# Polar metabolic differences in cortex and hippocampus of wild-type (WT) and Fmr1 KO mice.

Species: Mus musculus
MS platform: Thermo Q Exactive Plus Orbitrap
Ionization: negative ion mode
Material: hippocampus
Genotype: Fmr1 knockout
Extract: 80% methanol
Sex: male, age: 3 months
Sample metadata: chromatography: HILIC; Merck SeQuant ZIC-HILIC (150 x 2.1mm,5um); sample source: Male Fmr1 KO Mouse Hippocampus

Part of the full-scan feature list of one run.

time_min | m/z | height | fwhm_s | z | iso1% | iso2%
2.01 | 524.244 | 2.5e5 | 8 | 1 | 35 | -
2.01 | 159.084 | 2.3e5 | 6 | - | - | -
2.01 | 352.549 | 2.3e5 | 13 | - | - | -
2.01 | 525.161 | 2.2e5 | 7 | - | - | -
2.01 | 457.748 | 1.7e5 | 18 | - | - | -
2.01 | 259.155 | 1.4e5 | 11 | - | - | -
2.01 | 241.108 | 2.9e5 | 17 | - | - | -
2.01 | 245.139 | 2.9e5 | 7 | - | - | -
2.01 | 449.187 | 1.2e5 | 14 | - | - | -
2.01 | 567.603 | 9.6e4 | 7 | 3 | 80 | -
2.01 | 379.245 | 8.1e4 | 10 | - | - | -
2.01 | 321.095 | 7.3e4 | 6 | - | - | -
2.03 | 431.228 | 8.0e5 | 6 | 1 | 24 | -
2.03 | 557.848 | 6.9e5 | 4 | - | - | -
2.03 | 558.450 | 5.8e5 | 4 | - | - | -
2.03 | 708.736 | 5.8e5 | 7 | 3 | 76 | -
2.03 | 215.110 | 5.8e5 | 7 | - | - | -
2.03 | 607.530 | 4.5e5 | 3 | 2 | 109 | -
2.03 | 601.325 | 4.5e5 | 12 | 1 | 25 | -
2.03 | 187.097 | 4.1e5 | 13 | - | - | -
2.03 | 301.121 | 4.1e5 | 8 | - | - | -
2.03 | 531.260 | 3.9e5 | 6 | 2 | 54 | -
2.03 | 177.172 | 3.8e5 | 6 | - | - | -
2.03 | 271.191 | 3.6e5 | 7 | - | - | -
2.03 | 621.041 | 3.2e5 | 6 | - | - | -
2.03 | 177.256 | 3.0e5 | 6 | - | - | -
2.03 | 177.089 | 2.5e5 | 6 | - | - | -
2.03 | 183.102 | 2.4e5 | 14 | - | - | -
2.03 | 168.102 | 2.4e5 | 6 | - | - | -
2.03 | 217.087 | 2.4e5 | 7 | - | - | -
2.03 | 199.097 | 2.3e5 | 7 | - | - | -
2.03 | 127.075 | 1.9e5 | 10 | - | - | -
2.03 | 229.108 | 1.9e5 | 4 | - | - | -
2.03 | 232.139 | 1.7e5 | 3 | - | - | -
2.03 | 618.283 | 1.6e5 | 6 | - | - | -
2.03 | 258.171 | 1.5e5 | 4 | - | - | -
2.03 | 317.160 | 1.5e5 | 14 | - | - | -
2.03 | 232.064 | 1.4e5 | 13 | - | - | -
2.04 | 558.049 | 6.7e5 | 5 | - | - | -
2.04 | 228.160 | 6.4e5 | 6 | - | - | -
2.04 | 687.060 | 6.0e5 | 6 | 2 | 88 | -
2.04 | 550.048 | 5.3e5 | 5 | - | - | -
2.04 | 697.814 | 4.9e5 | 4 | - | - | -
2.04 | 558.250 | 4.9e5 | 4 | - | - | -
2.04 | 225.149 | 4.3e5 | 7 | 2 | 35 | -
2.04 | 697.563 | 3.6e5 | 4 | 2 | 94 | -
2.04 | 550.249 | 3.3e5 | 4 | - | - | -
2.04 | 465.286 | 3.3e5 | 5 | 1 | 27 | -
2.04 | 417.213 | 2.8e5 | 6 | - | - | -
2.04 | 623.194 | 2.5e5 | 7 | - | - | -
2.04 | 436.173 | 2.1e5 | 8 | - | - | -
2.04 | 618.786 | 2.1e5 | 4 | - | - | -
2.04 | 330.149 | 2.0e5 | 6 | - | - | -
2.04 | 571.260 | 1.9e5 | 4 | - | - | -
2.04 | 306.077 | 1.9e5 | 11 | - | - | -
2.04 | 300.158 | 1.8e5 | 7 | - | - | -
2.04 | 329.197 | 1.6e5 | 8 | - | - | -
2.04 | 325.202 | 1.5e5 | 7 | - | - | -
2.04 | 452.168 | 1.1e5 | 9 | - | - | -
2.04 | 471.245 | 1.1e5 | 6 | - | - | -
2.04 | 530.279 | 9.3e4 | 6 | - | - | -
2.04 | 303.181 | 7.2e4 | 7 | - | - | -
2.04 | 361.117 | 7.1e4 | 6 | - | - | -
2.04 | 311.187 | 6.9e4 | 7 | - | - | -
2.06 | 687.311 | 8.0e5 | 5 | 2 | 42 | -
2.06 | 273.128 | 7.2e5 | 5 | - | - | -
2.06 | 541.245 | 7.0e5 | 4 | - | - | -
2.06 | 805.044 | 6.7e5 | 6 | - | - | -
2.06 | 173.117 | 6.4e5 | 8 | - | - | -
2.06 | 157.086 | 6.0e5 | 9 | - | - | -
2.06 | 945.509 | 5.5e5 | 28 | 1 | 75 | -
2.06 | 261.134 | 5.2e5 | 7 | 1 | 23 | -
2.06 | 381.124 | 5.2e5 | 7 | 1 | 23 | -
2.06 | 541.446 | 5.0e5 | 4 | - | - | -
2.06 | 735.709 | 4.7e5 | 10 | 3 | 116 | -
2.06 | 241.084 | 4.4e5 | 4 | - | - | -
2.06 | 144.961 | 4.3e5 | 6 | - | - | -
2.06 | 239.147 | 4.3e5 | 4 | - | - | -
2.06 | 733.034 | 4.3e5 | 4 | - | - | -
2.06 | 607.783 | 4.2e5 | 6 | 2 | 89 | -
2.06 | 236.092 | 4.1e5 | 9 | - | - | -
2.06 | 218.141 | 4.0e5 | 6 | - | - | -
2.06 | 617.798 | 3.9e5 | 4 | 2 | 54 | -
2.06 | 628.553 | 3.8e5 | 5 | - | - | -
2.06 | 610.538 | 3.5e5 | 4 | - | - | -
2.06 | 89.488 | 3.5e5 | 6 | - | - | -
2.06 | 676.808 | 3.4e5 | 4 | - | - | -
2.06 | 145.086 | 3.2e5 | 6 | - | - | -
2.06 | 637.972 | 3.2e5 | 7 | 3 | 95 | -
2.06 | 133.065 | 3.1e5 | 6 | - | - | -
2.06 | 451.307 | 3.1e5 | 6 | 1 | 45 | -
2.06 | 596.777 | 3.1e5 | 6 | 2 | 80 | -
2.06 | 309.101 | 3.1e5 | 6 | - | - | -
2.06 | 620.661 | 3.0e5 | 30 | - | - | -
2.06 | 555.053 | 3.0e5 | 4 | - | - | -
2.06 | 708.767 | 2.9e5 | 7 | - | - | -
2.06 | 79.781 | 2.9e5 | 9 | - | - | -
2.06 | 618.050 | 2.7e5 | 7 | - | - | -
2.06 | 597.027 | 2.6e5 | 5 | 2 | 56 | -
2.06 | 694.319 | 2.1e5 | 5 | 2 | 123 | -
2.06 | 698.314 | 2.0e5 | 5 | - | - | -
2.06 | 427.219 | 2.0e5 | 6 | - | - | -
2.06 | 339.166 | 1.9e5 | 7 | - | - | -
2.06 | 741.711 | 1.9e5 | 7 | - | - | -
2.06 | 422.157 | 1.9e5 | 7 | - | - | -
2.06 | 695.068 | 1.9e5 | 7 | 2 | 94 | -
2.06 | 541.646 | 1.9e5 | 6 | - | - | -
2.06 | 551.001 | 1.8e5 | 6 | - | - | -
2.06 | 437.291 | 1.6e5 | 18 | - | - | -
2.06 | 558.651 | 1.4e5 | 6 | - | - | -
2.06 | 635.056 | 1.4e5 | 6 | - | - | -
2.06 | 487.650 | 1.3e5 | 6 | - | - | -
2.06 | 555.856 | 1.3e5 | 3 | - | - | -
2.06 | 458.254 | 1.3e5 | 6 | - | - | -
2.06 | 315.181 | 3.8e5 | 6 | - | - | -
2.06 | 531.009 | 3.8e5 | 7 | 2 | 59 | -
2.06 | 243.160 | 3.1e5 | 8 | - | - | -
2.06 | 610.287 | 3.0e5 | 5 | - | - | -
2.06 | 257.176 | 2.3e5 | 7 | - | - | -
2.06 | 383.192 | 2.3e5 | 5 | - | - | -
2.06 | 676.557 | 2.2e5 | 7 | 2 | 120 | -
2.06 | 478.228 | 1.9e5 | 7 | - | - | -
2.06 | 587.308 | 1.7e5 | 7 | - | - | -
2.06 | 563.454 | 1.5e5 | 4 | - | - | -
2.06 | 555.655 | 1.2e5 | 6 | - | - | -
2.06 | 694.569 | 1.0e5 | 4 | - | - | -
2.06 | 460.176 | 9.9e4 | 7 | - | - | -
2.06 | 331.176 | 9.2e4 | 20 | - | - | -
2.06 | 432.181 | 8.3e4 | 7 | - | - | -
2.06 | 500.207 | 7.6e4 | 9 | - | - | -
2.08 | 713.354 | 6.6e5 | 7 | - | - | -
2.08 | 103.501 | 5.5e5 | 6 | - | - | -
2.08 | 103.557 | 5.2e5 | 6 | - | - | -
2.08 | 541.045 | 5.0e5 | 6 | - | - | -
2.08 | 206.082 | 3.5e5 | 20 | - | - | -
2.08 | 917.886 | 3.4e5 | 6 | - | - | -
2.08 | 98.396 | 3.2e5 | 4 | - | - | -
2.08 | 628.301 | 2.8e5 | 5 | 2 | 66 | -
2.08 | 85.827 | 2.1e5 | 6 | - | - | -
2.08 | 624.555 | 2.1e5 | 4 | - | - | -
2.08 | 555.454 | 2.0e5 | 7 | - | - | -
2.08 | 257.139 | 1.9e5 | 27 | - | - | -
2.08 | 635.309 | 1.8e5 | 3 | - | - | -
2.08 | 570.168 | 1.7e5 | 9 | 2 | 46 | -
2.08 | 287.150 | 1.4e5 | 11 | - | - | -
2.08 | 291.092 | 1.2e5 | 10 | - | - | -
2.08 | 450.185 | 1.2e5 | 3 | - | - | -
2.08 | 550.450 | 1.2e5 | 6 | - | - | -
2.08 | 389.182 | 1.2e5 | 6 | - | - | -
2.08 | 563.655 | 1.1e5 | 6 | - | - | -
2.08 | 275.150 | 1.1e5 | 7 | - | - | -
2.08 | 295.140 | 1.7e5 | 8 | - | - | -
2.08 | 551.252 | 1.4e5 | 7 | - | - | -
2.08 | 456.181 | 7.6e4 | 7 | - | - | -
2.10 | 958.517 | 3.5e5 | 6 | 2 | 59 | -
2.10 | 907.639 | 1.6e5 | 6 | - | - | -
2.10 | 360.149 | 9.0e4 | 7 | - | - | -
2.10 | 361.151 | 6.9e4 | 4 | - | - | -
2.11 | 375.166 | 7.7e4 | 9 | - | - | -
2.13 | 200.173 | 2.0e5 | 23 | - | - | -
2.13 | 272.078 | 1.7e5 | 14 | - | - | -
2.13 | 209.094 | 1.4e5 | 10 | - | - | -
2.13 | 344.537 | 1.1e5 | 4 | - | - | -
2.13 | 237.089 | 1.1e5 | 4 | - | - | -
2.13 | 255.100 | 9.8e4 | 3 | - | - | -
2.13 | 245.103 | 7.9e4 | 11 | - | - | -
2.15 | 185.081 | 1.7e5 | 63 | - | - | -
2.15 | 117.018 | 1.0e5 | 7 | - | - | -
2.18 | 207.011 | 6.3e5 | 19 | - | - | -
2.18 | 135.044 | 2.7e5 | 36 | - | - | -
2.18 | 728.153 | 1.3e5 | 13 | - | - | -
2.18 | 213.185 | 1.0e5 | 65 | - | - | -
2.18 | 735.414 | 9.3e4 | 30 | - | - | -
2.18 | 186.030 | 8.2e4 | 9 | - | - | -
2.18 | 99.044 | 7.8e4 | 48 | - | - | -
2.18 | 388.158 | 7.7e4 | 4 | - | - | -
2.20 | 903.968 | 1.5e5 | 49 | - | - | -
2.20 | 824.549 | 8.6e4 | 30 | - | - | -
2.20 | 778.517 | 8.1e4 | 9 | - | - | -
2.20 | 924.486 | 8.0e4 | 6 | - | - | -
2.20 | 804.530 | 7.4e4 | 28 | - | - | -
2.22 | 222.026 | 1.3e5 | 30 | - | - | -
2.22 | 241.119 | 1.2e5 | 30 | - | - | -
2.22 | 928.469 | 1.1e5 | 29 | - | - | -
2.25 | 965.516 | 1.0e5 | 55 | - | - | -
2.25 | 722.014 | 6.9e4 | 9 | - | - | -
2.27 | 137.034 | 1.1e5 | 12 | - | - | -
2.32 | 122.035 | 2.4e5 | 10 | - | - | -
2.32 | 155.070 | 1.6e5 | 25 | - | - | -
2.32 | 177.077 | 1.5e5 | 9 | - | - | -
2.32 | 273.092 | 1.2e5 | 76 | - | - | -
2.32 | 174.022 | 1.1e5 | 22 | - | - | -
2.32 | 116.024 | 9.6e4 | 9 | - | - | -
2.32 | 210.078 | 8.1e4 | 17 | - | - | -
2.34 | 199.006 | 3.9e5 | 23 | - | - | -
2.34 | 220.064 | 2.3e5 | 56 | - | - | -
2.34 | 771.425 | 8.9e4 | 26 | - | - | -
2.37 | 112.984 | 1.8e5 | 29 | - | - | -
2.37 | 215.959 | 7.1e4 | 19 | - | - | -
2.37 | 928.974 | 6.8e4 | 6 | - | - | -
2.39 | 149.023 | 1.2e5 | 26 | - | - | -
2.39 | 192.066 | 1.2e5 | 43 | - | - | -
2.39 | 169.097 | 1.2e5 | 192 | - | - | -
2.42 | 131.070 | 2.4e5 | 46 | - | - | -
2.42 | 196.010 | 1.6e5 | 17 | - | - | -
2.42 | 151.039 | 1.1e5 | 32 | - | - | -
2.44 | 171.011 | 3.4e5 | 26 | - | - | -
2.44 | 134.006 | 2.2e5 | 28 | - | - | -
2.44 | 137.023 | 1.9e5 | 23 | - | - | -
2.44 | 143.070 | 1.3e5 | 82 | - | - | -
2.44 | 150.001 | 1.0e5 | 16 | - | - | -
2.46 | 138.019 | 7.6e5 | 20 | 1 | 8 | -
2.49 | 211.061 | 1.2e5 | 16 | - | - | -
2.49 | 164.034 | 1.1e5 | 23 | - | - | -
2.49 | 182.029 | 7.8e4 | 22 | - | - | -
2.49 | 273.065 | 7.7e4 | 40 | - | - | -
2.54 | 181.036 | 8.8e4 | 25 | - | - | -
2.56 | 91.021 | 2.3e5 | 39 | - | - | -
2.56 | 116.070 | 8.0e4 | 81 | - | - | -
2.59 | 215.056 | 7.2e4 | 20 | - | - | -
2.63 | 204.123 | 2.9e5 | 33 | - | - | -
2.63 | 146.035 | 1.0e5 | 27 | - | - | -
2.63 | 203.093 | 9.5e4 | 42 | - | - | -
2.63 | 183.067 | 9.5e4 | 10 | - | - | -
2.63 | 119.060 | 9.2e4 | 13 | - | - | -
2.63 | 102.111 | 8.5e4 | 7 | - | - | -
2.63 | 96.008 | 7.1e4 | 12 | - | - | -
2.63 | 196.062 | 7.0e4 | 10 | - | - | -
2.66 | 105.045 | 3.8e5 | 12 | - | - | -
2.66 | 107.024 | 2.3e5 | 10 | - | - | -
2.66 | 160.051 | 1.2e5 | 12 | - | - | -
2.66 | 108.055 | 1.2e5 | 10 | - | - | -
2.66 | 111.055 | 9.7e4 | 9 | - | - | -
2.66 | 135.055 | 9.6e4 | 9 | - | - | -
2.66 | 133.040 | 9.2e4 | 73 | - | - | -
2.66 | 165.077 | 8.1e4 | 7 | - | - | -
2.66 | 164.046 | 7.8e4 | 9 | - | - | -
2.68 | 91.029 | 6.5e5 | 9 | - | - | -
2.68 | 131.035 | 5.1e5 | 10 | - | - | -
2.68 | 120.056 | 4.8e5 | 9 | - | - | -
2.68 | 148.051 | 4.5e5 | 9 | - | - | -
2.68 | 171.067 | 4.3e5 | 12 | - | - | -
2.68 | 82.028 | 4.3e5 | 30 | - | - | -
2.68 | 92.024 | 4.2e5 | 10 | - | - | -
2.68 | 130.040 | 4.1e5 | 29 | - | - | -
2.68 | 157.051 | 4.0e5 | 10 | - | - | -
2.68 | 134.035 | 3.9e5 | 10 | - | - | -
2.68 | 136.050 | 3.6e5 | 9 | - | - | -
2.68 | 150.066 | 3.4e5 | 9 | - | - | -
2.68 | 133.051 | 3.3e5 | 10 | - | - | -
2.68 | 123.055 | 3.1e5 | 10 | - | - | -
2.68 | 159.067 | 3.1e5 | 10 | - | - | -
2.68 | 82.040 | 3.0e5 | 9 | - | - | -
2.68 | 163.062 | 3.0e5 | 10 | - | - | -
2.68 | 122.035 | 3.0e5 | 9 | - | - | -
2.68 | 147.067 | 2.9e5 | 10 | - | - | -
2.68 | 186.078 | 2.7e5 | 12 | - | - | -
2.68 | 81.044 | 2.5e5 | 9 | - | - | -
2.68 | 124.050 | 2.4e5 | 9 | - | - | -
2.68 | 162.066 | 2.3e5 | 10 | - | - | -
2.68 | 146.071 | 2.1e5 | 10 | - | - | -
2.68 | 175.062 | 2.0e5 | 9 | - | - | -
2.68 | 144.056 | 2.0e5 | 12 | - | - | -
2.68 | 189.077 | 1.8e5 | 9 | - | - | -
2.68 | 172.062 | 1.8e5 | 9 | - | - | -
2.68 | 108.019 | 1.8e5 | 9 | - | - | -
2.68 | 138.066 | 1.8e5 | 10 | - | - | -
2.68 | 110.035 | 1.8e5 | 9 | - | - | -
2.68 | 149.046 | 1.7e5 | 9 | - | - | -
2.68 | 198.078 | 1.6e5 | 30 | - | - | -
2.68 | 96.055 | 1.5e5 | 9 | - | - | -
2.68 | 213.089 | 1.5e5 | 12 | - | - | -
2.68 | 177.077 | 1.4e5 | 10 | - | - | -
2.68 | 134.071 | 1.4e5 | 9 | - | - | -
2.68 | 114.018 | 1.3e5 | 9 | - | - | -
2.68 | 93.008 | 1.3e5 | 12 | - | - | -
2.68 | 95.024 | 1.2e5 | 10 | - | - | -
2.68 | 116.024 | 1.2e5 | 9 | - | - | -
2.68 | 161.045 | 1.2e5 | 97 | - | - | -
2.68 | 161.082 | 1.2e5 | 9 | - | - | -
2.68 | 173.046 | 1.1e5 | 68 | - | - | -
2.68 | 210.078 | 1.1e5 | 9 | - | - | -
2.68 | 201.077 | 1.1e5 | 36 | - | - | -
2.68 | 99.019 | 1.0e5 | 9 | - | - | -
2.68 | 119.024 | 1.0e5 | 10 | - | - | -
2.68 | 190.073 | 1.0e5 | 12 | - | - | -
2.68 | 208.028 | 9.9e4 | 39 | - | - | -
2.68 | 184.062 | 9.8e4 | 9 | - | - | -
2.68 | 200.093 | 9.7e4 | 7 | - | - | -
2.68 | 214.073 | 9.7e4 | 9 | - | - | -
2.68 | 216.089 | 9.0e4 | 22 | - | - | -
2.68 | 158.046 | 8.9e4 | 12 | - | - | -
2.68 | 181.991 | 8.9e4 | 22 | - | - | -
2.68 | 156.056 | 8.8e4 | 14 | - | - | -
2.68 | 191.093 | 8.5e4 | 7 | - | - | -
2.68 | 212.094 | 8.4e4 | 14 | - | - | -
2.68 | 135.030 | 8.1e4 | 9 | - | - | -
2.68 | 151.050 | 7.6e4 | 26 | - | - | -
2.68 | 120.019 | 7.0e4 | 7 | - | - | -
2.68 | 174.078 | 7.0e4 | 10 | - | - | -
2.68 | 162.078 | 7.0e4 | 6 | - | - | -
2.68 | 123.019 | 6.8e4 | 10 | - | - | -
2.68 | 164.082 | 6.8e4 | 24 | - | - | -
2.71 | 127.050 | 8.9e4 | 46 | - | - | -
2.71 | 732.700 | 8.5e4 | 10 | - | - | -
2.71 | 79.782 | 7.9e4 | 10 | - | - | -
2.73 | 78.744 | 5.3e5 | 12 | - | - | -
2.73 | 78.707 | 5.1e5 | 12 | - | - | -
2.73 | 78.743 | 1.5e5 | 9 | - | - | -
2.73 | 78.705 | 1.4e5 | 9 | - | - | -
2.73 | 79.745 | 8.9e4 | 10 | - | - | -
2.78 | 78.855 | 7.9e4 | 7 | - | - | -
2.80 | 78.818 | 2.3e5 | 17 | - | - | -
2.80 | 727.037 | 1.7e5 | 13 | - | - | -
2.80 | 717.021 | 1.4e5 | 13 | 3 | 119 | -
2.80 | 79.782 | 1.3e5 | 13 | - | - | -
2.80 | 727.707 | 1.2e5 | 16 | - | - | -
2.80 | 722.015 | 7.3e4 | 26 | - | - | -
2.80 | 735.709 | 7.1e4 | 11 | 3 | 100 | -
2.83 | 78.744 | 8.2e5 | 7 | - | - | -
2.83 | 78.707 | 7.8e5 | 13 | - | - | -
2.83 | 79.745 | 1.2e5 | 11 | - | - | -
2.83 | 708.619 | 1.1e5 | 11 | 3 | 71 | -
2.83 | 708.749 | 1.0e5 | 19 | 3 | 72 | -
2.83 | 79.819 | 7.5e4 | 17 | - | - | -
2.83 | 708.736 | 6.8e4 | 10 | - | - | -
2.85 | 78.781 | 5.1e5 | 19 | - | - | -
2.85 | 78.780 | 1.5e5 | 16 | - | - | -
2.87 | 727.372 | 2.0e5 | 14 | - | - | -
2.87 | 699.006 | 1.7e5 | 14 | 3 | 90 | -
2.87 | 714.686 | 1.1e5 | 16 | - | - | -
2.87 | 631.797 | 1.1e5 | 17 | - | - | -
2.90 | 713.681 | 1.8e5 | 16 | 3 | 90 | -
2.92 | 833.388 | 1.3e5 | 10 | 3 | 108 | -
2.92 | 715.020 | 7.6e4 | 9 | - | - | -
2.93 | 624.789 | 4.1e5 | 12 | - | - | -
2.93 | 632.048 | 1.4e5 | 14 | 2 | 43 | -
2.93 | 632.298 | 1.2e5 | 15 | 2 | 49 | -
2.95 | 100.945 | 2.8e5 | 13 | - | - | -
2.95 | 625.040 | 5.0e5 | 11 | 2 | 42 | -
2.97 | 819.386 | 6.8e5 | 10 | 3 | 136 | -
2.97 | 625.291 | 3.6e5 | 12 | 2 | 38 | -
2.97 | 614.034 | 2.9e5 | 7 | - | - | -
2.97 | 613.783 | 2.0e5 | 7 | - | - | -
2.97 | 818.715 | 7.8e4 | 6 | 3 | 138 | -
2.97 | 184.062 | 7.7e4 | 14 | - | - | -
2.97 | 621.545 | 7.7e5 | 7 | 2 | 41 | -
2.97 | 621.294 | 6.2e5 | 7 | 2 | 99 | -
2.99 | 828.729 | 1.7e5 | 10 | 3 | 156 | -
2.99 | 121.035 | 9.8e4 | 7 | - | - | -
2.99 | 216.089 | 8.6e4 | 36 | - | - | -
3.00 | 277.060 | 1.2e5 | 26 | - | - | -
3.02 | 101.059 | 6.6e5 | 50 | - | - | -
3.02 | 158.081 | 2.1e5 | 58 | - | - | -
3.02 | 133.086 | 1.3e5 | 21 | - | - | -
3.02 | 216.033 | 7.8e4 | 68 | - | - | -
3.02 | 904.467 | 7.3e4 | 27 | - | - | -
3.04 | 479.302 | 1.2e5 | 18 | - | - | -
3.06 | 241.083 | 6.8e5 | 27 | 1 | 12 | -
3.06 | 133.991 | 1.8e5 | 16 | - | - | -
3.06 | 121.043 | 1.0e5 | 17 | - | - | -
3.09 | 122.037 | 1.2e5 | 16 | - | - | -
3.09 | 142.050 | 7.0e4 | 55 | - | - | -
3.11 | 188.092 | 1.7e5 | 58 | - | - | -
3.11 | 126.038 | 1.6e5 | 24 | - | - | -
3.11 | 179.070 | 7.6e4 | 33 | - | - | -
3.11 | 137.027 | 6.9e4 | 23 | - | - | -
3.14 | 162.902 | 9.2e4 | 14 | - | - | -
3.14 | 146.035 | 8.8e4 | 23 | - | - | -
3.14 | 99.019 | 7.7e4 | 24 | - | - | -
3.14 | 161.082 | 6.8e4 | 23 | - | - | -
3.16 | 142.956 | 8.6e4 | 16 | - | - | -
3.18 | 605.038 | 7.8e4 | 14 | - | - | -
3.21 | 611.042 | 2.5e5 | 14 | 1 | 11 | -
3.21 | 610.791 | 1.7e5 | 14 | 2 | 80 | -
3.21 | 603.531 | 1.3e5 | 14 | - | - | -
3.21 | 611.544 | 8.0e4 | 14 | - | - | -
3.23 | 805.716 | 3.4e5 | 22 | 3 | 90 | -
3.26 | 218.049 | 2.3e5 | 34 | - | - | -
3.26 | 186.113 | 1.3e5 | 72 | - | - | -
3.26 | 203.049 | 8.4e4 | 43 | - | - | -
3.26 | 603.280 | 9.1e4 | 20 | - | - | -
3.30 | 117.054 | 6.0e5 | 32 | - | - | -
3.30 | 773.437 | 7.6e4 | 23 | - | - | -
3.30 | 100.039 | 7.5e4 | 42 | - | - | -
3.33 | 151.050 | 1.4e5 | 23 | - | - | -
3.33 | 200.093 | 7.5e4 | 42 | - | - | -
3.35 | 188.001 | 3.3e5 | 16 | - | - | -
3.38 | 129.055 | 2.3e5 | 55 | - | - | -
3.38 | 229.038 | 1.9e5 | 26 | - | - | -
3.38 | 182.012 | 1.2e5 | 30 | - | - | -
3.45 | 111.019 | 7.9e5 | 10 | - | - | -
3.45 | 113.034 | 2.4e5 | 25 | - | - | -
3.47 | 124.990 | 1.8e5 | 22 | - | - | -
3.50 | 210.007 | 7.0e5 | 27 | 1 | 7 | 5
3.52 | 719.032 | 8.6e4 | 10 | - | - | -
3.54 | 99.007 | 1.2e5 | 46 | - | - | -
3.54 | 710.356 | 6.8e4 | 6 | - | - | -
3.57 | 78.744 | 1.7e5 | 32 | - | - | -
3.57 | 78.707 | 1.5e5 | 29 | - | - | -
